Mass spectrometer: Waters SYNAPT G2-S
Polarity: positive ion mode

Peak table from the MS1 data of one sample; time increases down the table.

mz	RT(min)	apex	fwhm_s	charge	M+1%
144.992	4.17	4.0e2	12	-	-
229.123	4.19	2.4e3	5	-	-
231.077	4.19	1.1e3	4	-	-
177.164	4.19	6.7e2	4	-	-
411.200	4.19	3.8e2	5	-	-
325.151	4.20	2.0e3	5	-	-
360.148	4.20	1.2e3	5	-	-
308.146	4.20	7.9e2	5	-	-
240.160	4.20	7.8e2	4	-	-
149.060	4.20	6.2e2	6	-	-
171.149	4.20	4.8e2	10	-	-
233.079	4.22	1.2e3	6	-	-
368.206	4.22	4.2e2	4	-	-
310.124	4.22	3.9e2	4	-	-
359.891	4.22	3.7e2	74	-	-
131.004	4.24	1.1e3	81	-	-
217.106	4.24	7.2e2	9	-	-
268.154	4.24	7.1e2	5	-	-
151.112	4.24	6.1e2	6	-	-
196.145	4.26	8.3e2	5	-	-
218.978	4.26	8.0e2	37	-	-
251.163	4.27	1.3e3	8	-	-
235.188	4.27	5.3e2	4	-	-
164.107	4.29	4.4e2	9	-	-
266.098	4.29	4.3e2	6	-	-
133.101	4.31	5.5e2	12	-	-
145.036	4.31	3.7e2	10	-	-
407.168	4.34	2.8e3	6	1	10
191.143	4.34	2.3e3	7	1	14
173.133	4.34	1.4e3	6	-	-
209.153	4.34	8.3e2	4	-	-
301.071	4.34	7.7e2	5	1	17
485.191	4.34	7.4e2	5	-	-
409.145	4.34	6.6e2	6	-	-
307.111	4.34	4.7e2	10	-	-
423.140	4.34	4.6e2	7	-	-
218.941	4.35	4.4e2	8	-	-
344.153	4.37	1.3e3	7	-	-
308.147	4.37	1.0e3	8	-	-
237.160	4.37	6.9e2	4	-	-
125.987	4.37	5.4e2	19	-	-
249.149	4.37	5.2e2	7	-	-
231.140	4.37	4.8e2	10	-	-
251.124	4.37	4.7e2	5	-	-
255.171	4.37	4.3e2	4	-	-
237.147	4.39	2.0e3	5	1	12
167.108	4.39	1.1e3	4	-	-
137.133	4.39	9.3e2	5	-	-
221.173	4.39	7.8e2	5	-	-
207.101	4.39	6.9e2	5	-	-
268.155	4.39	5.6e2	8	-	-
130.050	4.39	5.3e2	8	-	-
250.145	4.39	4.0e2	8	-	-
149.097	4.39	3.6e2	13	-	-
789.285	4.40	4.5e2	5	-	-
275.092	4.42	1.8e3	5	-	-
372.238	4.42	1.6e3	8	-	-
379.138	4.42	8.3e2	4	-	-
214.101	4.42	7.3e2	4	-	-
151.113	4.42	6.4e2	5	-	-
170.061	4.42	3.9e2	4	-	-
230.097	4.42	3.6e2	4	-	-
299.055	4.44	3.9e3	5	1	23
196.959	4.44	4.9e2	11	-	-
394.223	4.46	4.9e2	4	-	-
194.966	4.47	1.6e3	113	-	-
254.932	4.47	4.5e2	34	-	-
205.122	4.47	4.3e2	3	-	-
400.111	4.49	6.0e2	8	-	-
192.941	4.49	3.7e2	9	-	-
386.122	4.51	1.1e3	7	-	-
362.163	4.51	8.4e2	6	-	-
173.081	4.51	5.9e2	9	-	-
384.146	4.51	5.7e2	7	-	-
236.168	4.51	4.2e2	11	-	-
463.158	4.51	3.7e2	5	-	-
271.076	4.52	3.6e3	5	-	-
277.048	4.52	3.1e3	5	-	-
344.153	4.52	1.6e3	6	1	19
364.140	4.52	1.6e3	4	-	-
261.073	4.52	1.5e3	5	-	-
243.081	4.52	1.2e3	6	-	-
165.091	4.52	1.1e3	4	-	-
285.102	4.52	9.4e2	5	-	-
239.060	4.52	9.0e2	6	-	-
303.048	4.52	6.9e2	4	-	-
188.107	4.52	6.6e2	5	-	-
458.203	4.52	6.5e2	4	-	-
253.064	4.52	6.1e2	4	-	-
265.144	4.52	5.9e2	12	-	-
247.133	4.52	3.5e2	13	-	-
173.134	4.52	3.5e2	11	-	-
412.143	4.54	3.8e3	5	1	20
390.122	4.54	1.2e3	6	-	-
225.070	4.54	9.9e2	7	-	-
325.213	4.54	9.2e2	5	-	-
396.112	4.54	7.8e2	7	-	-
245.078	4.54	7.3e2	5	-	-
236.111	4.54	5.8e2	5	-	-
197.063	4.54	5.4e2	4	-	-
